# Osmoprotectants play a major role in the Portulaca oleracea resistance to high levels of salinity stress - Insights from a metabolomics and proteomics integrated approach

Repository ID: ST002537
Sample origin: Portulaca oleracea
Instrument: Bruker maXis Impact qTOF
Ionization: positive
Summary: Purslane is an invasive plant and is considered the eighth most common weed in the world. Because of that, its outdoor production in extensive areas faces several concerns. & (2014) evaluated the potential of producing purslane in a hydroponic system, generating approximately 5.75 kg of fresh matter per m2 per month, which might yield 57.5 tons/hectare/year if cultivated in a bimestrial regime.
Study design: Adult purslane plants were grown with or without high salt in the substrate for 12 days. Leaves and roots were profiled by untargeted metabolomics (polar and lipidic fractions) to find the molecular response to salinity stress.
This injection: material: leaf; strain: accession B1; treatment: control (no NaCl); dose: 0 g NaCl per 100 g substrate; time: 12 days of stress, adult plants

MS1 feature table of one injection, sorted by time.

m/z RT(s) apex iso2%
360.322 305 9.9e2 -
868.122 306 1.1e3 -
884.648 306 1.1e3 -
782.571 306 9.1e2 -
681.829 306 8.5e2 -
894.651 307 1.1e3 -
1012.725 307 9.3e2 -
720.524 307 8.6e2 -
897.143 307 1.3e3 -
483.346 308 8.0e2 -
642.802 308 1.2e3 -
913.663 308 1.0e3 -
791.626 309 1.5e3 -
684.204 309 7.7e2 -
946.573 310 1.1e3 -
424.364 310 8.6e2 -
490.862 310 9.0e2 -
331.923 311 1.0e3 -
816.591 311 1.0e3 -
473.831 311 9.0e2 -
1100.290 311 9.0e2 -
722.516 311 7.9e2 -
306.894 311 9.6e2 -
546.537 311 8.1e2 -
1041.750 312 7.8e2 -
836.609 313 1.4e3 -
699.547 313 1.0e3 -
926.165 313 8.7e2 -
812.609 313 8.2e2 -
878.587 313 8.4e2 -
718.776 314 8.8e2 -
838.599 314 1.1e3 -
661.813 314 7.9e2 -
300.896 315 1.1e3 -
816.647 315 1.3e3 -
868.122 315 1.2e3 -
720.528 315 8.8e2 -
719.856 316 1.0e3 -
315.157 316 9.6e2 -
397.271 316 8.6e2 -
1071.271 316 8.4e2 -
856.292 316 7.9e2 -
816.596 316 7.8e2 -
473.399 317 1.2e3 -
445.424 317 1.1e3 -
824.577 317 8.8e2 -
308.194 318 9.0e2 -
778.564 318 8.8e2 -
810.080 318 7.8e2 -
664.466 318 1.3e3 -
681.162 318 1.1e3 -
431.242 318 9.0e2 -
486.306 318 8.5e2 -
489.807 319 1.3e3 -
809.580 319 1.1e3 -
1042.247 319 9.2e2 -
495.832 320 1.2e3 -
359.316 320 1.0e3 -
661.814 320 8.2e2 -
913.331 320 8.3e2 -
984.206 321 9.0e2 -
752.039 321 7.8e2 -
823.570 321 1.4e3 -
575.504 321 1.2e3 -
874.635 321 8.6e2 -
1071.772 321 7.8e2 -
337.274 322 1.5e3 -
739.538 322 1.3e3 -
295.300 322 1.0e3 -
371.228 322 7.8e2 -
777.898 322 1.1e3 -
593.515 322 1.1e3 -
701.179 322 9.6e2 -
1013.729 322 9.0e2 -
612.548 323 9.8e2 -
867.622 323 9.2e2 -
430.912 324 1.3e3 -
363.311 324 9.8e2 -
678.619 324 9.2e2 -
433.333 324 8.4e2 -
453.349 324 7.9e2 -
758.222 324 8.0e2 -
496.420 324 7.7e2 -
571.388 324 7.7e2 -
955.690 325 8.4e2 -
751.536 325 1.1e3 -
359.317 325 9.5e2 -
683.574 325 9.2e2 -
297.242 325 8.3e2 -
490.860 326 9.2e2 -
327.078 326 8.9e2 -
345.135 326 1.2e3 -
461.363 326 1.2e3 -
662.149 327 1.0e3 -
427.390 327 1.0e3 -
354.285 327 9.2e2 -
797.915 327 8.8e2 -
690.007 327 7.7e2 -
816.928 327 1.4e3 -
933.345 327 9.0e2 -
720.191 328 1.4e3 -
835.941 328 1.1e3 -
377.326 328 7.7e2 -
952.360 328 8.9e2 -
926.163 328 8.5e2 -
879.820 328 8.4e2 -
758.222 328 8.2e2 -
752.039 328 7.7e2 -
437.376 329 1.5e3 -
482.406 329 1.2e3 -
417.263 329 8.8e2 -
971.707 329 8.2e2 -
438.380 330 1.2e3 -
549.408 330 1.2e3 -
383.368 330 1.1e3 -
781.059 330 8.4e2 -
815.637 331 1.3e3 -
322.915 331 9.0e2 -
1158.331 331 7.8e2 -
330.176 332 9.2e2 -
814.633 333 1.6e3 -
371.228 333 9.7e2 -
878.818 333 1.2e3 -
360.323 333 1.1e3 -
983.706 334 1.1e3 -
435.362 334 1.0e3 -
623.122 334 7.8e2 -
300.931 334 8.8e2 -
1129.309 334 7.7e2 -
955.185 335 1.1e3 -
327.079 335 1.0e3 -
722.516 335 9.4e2 -
816.594 335 8.9e2 -
739.872 335 1.1e3 -
300.896 335 8.6e2 -
777.899 335 8.6e2 -
299.259 336 1.1e3 -
739.203 336 1.0e3 -
913.997 336 7.8e2 -
433.333 336 7.7e2 -
875.303 336 1.3e3 -
436.278 336 1.1e3 -
797.245 336 1.1e3 -
718.776 336 9.1e2 -
733.288 336 7.8e2 -
489.806 337 1.0e3 -
894.984 337 8.5e2 -
423.400 338 7.6e2 -
684.204 338 9.1e2 -
473.829 338 9.1e2 -
751.536 338 8.5e2 -
984.205 338 7.8e2 -
836.275 339 1.4e3 -
855.957 339 9.6e2 -
341.306 339 8.1e2 -
431.241 339 8.0e2 -
587.358 340 1.4e3 -
297.242 340 9.8e2 -
360.324 340 7.8e2 -
778.568 340 1.3e3 -
700.554 340 9.8e2 -
397.273 340 9.2e2 -
868.123 340 8.8e2 -
874.632 340 8.6e2 -
378.902 340 8.4e2 -
858.703 341 1.6e3 -
441.408 341 9.4e2 -
700.509 341 9.0e2 -
875.303 341 1.2e3 -
809.579 341 1.1e3 -
839.101 341 9.0e2 -
1129.311 341 8.1e2 -
758.222 342 1.1e3 -
768.628 342 9.2e2 -
432.283 342 8.2e2 -
759.555 342 8.1e2 -
489.807 343 1.3e3 -
331.923 343 9.9e2 -
468.390 343 9.0e2 -
490.859 343 8.8e2 -
897.143 343 1.1e3 -
781.059 343 8.8e2 -
453.785 343 7.6e2 -
855.288 344 1.3e3 -
984.206 344 1.1e3 -
458.264 344 7.7e2 -
345.135 345 1.1e3 -
1007.716 345 9.7e2 -
739.874 345 8.2e2 -
388.255 345 1.3e3 -
913.327 345 9.5e2 -
658.490 346 1.5e3 -
952.693 346 1.1e3 -
914.000 346 8.7e2 -
759.221 347 1.5e3 -
977.500 347 1.3e3 -
1283.819 347 1.0e3 -
678.617 347 8.2e2 -
951.513 347 1.0e3 -
429.373 347 8.0e2 -
999.486 347 7.6e2 -
855.622 348 1.3e3 -
954.685 348 1.1e3 -
739.204 348 9.7e2 -
751.539 348 8.8e2 -
359.317 348 8.4e2 -
896.639 348 1.4e3 -
637.560 348 1.4e3 -
700.843 348 1.3e3 -
550.629 348 9.6e2 -
438.379 349 1.1e3 -
953.524 349 1.0e3 -
341.306 349 9.1e2 -
1441.940 349 1.1e3 -
1023.689 349 8.8e2 -
874.634 349 8.6e2 -
619.529 349 8.2e2 -
981.521 349 8.1e2 -
927.534 349 8.1e2 -
1002.759 350 8.8e2 -
909.531 350 1.2e3 -
976.498 350 1.2e3 -
872.575 350 8.7e2 -
780.558 350 8.1e2 -
1051.499 351 1.0e3 -
894.042 351 1.0e3 -
797.246 351 8.0e2 -
894.983 351 1.1e3 -
978.499 351 1.1e3 -
891.527 352 1.6e3 -
1438.928 352 1.5e3 -
983.513 352 1.5e3 -
662.149 352 1.0e3 -
983.704 352 1.0e3 -
816.593 352 8.7e2 -
354.285 352 8.6e2 -
908.526 352 1.6e3 -
871.574 352 1.5e3 -
1440.936 352 1.4e3 -
893.983 352 1.3e3 -
925.532 352 1.3e3 -
681.163 353 8.5e2 -
933.502 353 1.7e3 -
952.359 353 9.9e2 -
955.689 353 9.4e2 -
341.306 353 9.1e2 -
345.134 353 7.8e2 -
899.742 353 7.6e2 -
810.081 354 1.3e3 -
722.515 354 8.0e2 -
936.524 354 1.2e3 -
926.164 355 9.2e2 -
368.426 355 8.9e2 -
701.179 355 7.6e2 -
1012.726 355 7.7e2 -
874.635 356 1.1e3 -
700.555 356 8.9e2 -
971.706 356 8.2e2 -
797.581 357 1.2e3 -
371.229 357 8.8e2 -
362.866 357 8.1e2 -
406.329 357 7.6e2 -
681.494 357 1.2e3 -
308.194 357 1.1e3 -
473.830 357 9.1e2 -
817.262 357 8.7e2 -
719.855 358 1.0e3 -
430.912 358 8.6e2 -
429.373 358 8.0e2 -
723.018 358 8.0e2 -
758.885 358 1.3e3 -
601.474 359 1.6e3 -
654.333 359 9.6e2 -
1041.745 359 9.1e2 -
700.511 359 8.8e2 -
932.680 359 8.1e2 -
354.285 359 8.3e2 -
591.497 360 1.3e3 -
661.814 360 9.1e2 -
300.930 360 8.4e2 -
1012.724 360 7.7e2 -
545.509 360 1.4e3 -
984.208 360 9.0e2 -
747.798 360 8.5e2 -
797.245 361 1.1e3 -
839.101 361 9.3e2 -
810.081 362 7.8e2 -
586.540 362 1.3e3 -
495.834 362 1.2e3 -
664.466 362 1.0e3 -
1042.249 362 9.5e2 -
485.817 362 9.1e2 -
836.611 362 8.5e2 -
513.843 362 7.9e2 -
505.854 363 1.3e3 -
602.478 363 9.6e2 -
972.040 363 1.1e3 -
925.663 363 1.1e3 -
817.262 363 8.2e2 -
874.969 364 1.2e3 -
867.621 364 9.7e2 -
490.861 364 8.8e2 -
297.243 364 8.2e2 -
509.850 365 1.3e3 -
739.872 365 1.0e3 -
295.299 365 1.0e3 -
336.931 365 9.4e2 -
522.599 365 9.1e2 -
431.242 365 8.5e2 -
482.406 365 1.1e3 -
778.233 366 1.2e3 -
471.870 366 8.2e2 -
681.162 366 8.0e2 -
955.185 366 1.1e3 -
828.692 367 1.1e3 -
1013.227 367 1.0e3 -
855.957 367 9.8e2 -
683.574 367 7.9e2 -
299.874 368 9.4e2 -
953.025 368 8.1e2 -
777.899 368 1.0e3 -
468.391 368 8.3e2 -
430.914 368 8.2e2 -
720.526 369 8.9e2 -
893.982 369 8.4e2 -
315.156 369 9.2e2 -
371.101 369 7.8e2 -
780.558 370 1.1e3 -
829.698 370 1.0e3 -
791.636 370 1.6e3 -
473.340 371 1.4e3 -
486.307 371 9.5e2 -
952.694 371 9.6e2 -
758.221 371 7.8e2 -
835.940 371 7.6e2 -
855.623 372 1.3e3 -
300.897 372 1.0e3 -
378.901 372 1.0e3 -
383.367 372 9.0e2 -
926.161 373 9.4e2 -
781.061 373 8.6e2 -
1521.972 373 1.2e3 -
577.519 373 1.0e3 -
290.184 373 8.1e2 -
1010.400 373 7.6e2 -
817.263 374 9.6e2 -
468.391 374 7.9e2 -
295.300 374 7.8e2 -
339.290 375 1.3e3 -
874.725 375 1.2e3 -
331.924 375 1.0e3 -
595.532 375 9.1e2 -
433.334 375 9.1e2 -
492.840 375 8.5e2 -
313.274 375 1.5e3 -
893.983 375 1.0e3 -
678.620 375 8.9e2 -
299.257 375 8.6e2 -
855.288 376 8.0e2 -
642.468 376 8.0e2 -
875.304 377 1.0e3 -
300.929 377 1.0e3 -
353.267 377 1.0e3 -
383.367 377 1.0e3 -
453.786 377 8.9e2 -
984.206 377 7.8e2 -
910.675 377 1.5e3 -
821.584 378 8.2e2 -
397.271 378 8.0e2 -
836.610 378 1.2e3 -
952.693 378 9.4e2 -
913.665 379 1.2e3 -
490.861 379 7.9e2 -
436.279 380 1.3e3 -
297.244 380 1.0e3 -
327.078 380 1.0e3 -
972.044 380 9.6e2 -
719.856 380 7.9e2 -
758.555 380 1.4e3 -
345.134 380 1.2e3 -
722.516 380 9.1e2 -
424.362 381 8.4e2 -
308.194 381 8.0e2 -
604.836 381 7.8e2 -
816.648 381 1.3e3 -
1029.747 381 7.9e2 -
359.316 382 9.0e2 -
379.013 382 8.8e2 -
360.323 382 8.1e2 -
297.879 382 1.2e3 -
586.504 382 9.6e2 -
545.508 383 1.4e3 -
720.191 383 1.2e3 -
797.915 383 9.6e2 -
855.286 383 9.4e2 -
797.244 383 9.2e2 -
562.535 383 8.4e2 -
623.031 383 7.9e2 -
371.229 383 7.8e2 -
397.272 383 9.7e2 -
